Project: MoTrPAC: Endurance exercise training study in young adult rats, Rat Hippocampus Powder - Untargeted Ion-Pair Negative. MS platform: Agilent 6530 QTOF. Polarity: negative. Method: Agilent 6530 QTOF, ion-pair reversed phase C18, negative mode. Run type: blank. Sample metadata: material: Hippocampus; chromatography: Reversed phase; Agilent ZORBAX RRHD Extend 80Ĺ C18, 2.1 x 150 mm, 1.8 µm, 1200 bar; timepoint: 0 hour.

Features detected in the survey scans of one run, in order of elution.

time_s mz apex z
176 740.939 1.3e3 -
176 794.888 8.9e2 -
176 572.942 6.2e2 -
177 652.842 1.1e3 -
177 690.812 6.1e2 -
178 736.885 7.8e2 -
179 550.889 1.5e3 -
179 618.924 1.1e3 -
179 715.961 8.0e2 -
179 682.963 7.5e2 -
179 742.927 6.9e2 -
180 796.960 1.1e3 -
180 693.917 9.1e2 -
180 654.925 8.7e2 -
180 714.890 8.6e2 -
180 748.833 8.4e2 -
181 711.892 7.9e2 -
181 676.940 7.9e2 -
181 772.917 7.7e2 -
181 820.921 7.6e2 -
181 236.971 7.5e2 -
181 604.973 7.2e2 -
182 790.878 1.6e3 -
182 778.912 8.5e2 -
182 757.954 6.9e2 -
182 629.883 6.7e2 -
183 732.928 1.4e3 -
183 756.940 1.3e3 -
183 856.926 9.7e2 -
183 634.944 8.8e2 -
183 1052.946 7.4e2 -
183 822.946 6.6e2 -
183 749.856 5.9e2 -
183 688.910 5.9e2 -
184 694.910 1.1e3 -
184 634.884 1.1e3 -
184 416.980 8.0e2 -
184 613.911 6.3e2 -
184 599.962 6.0e2 -
185 798.951 1.1e3 -
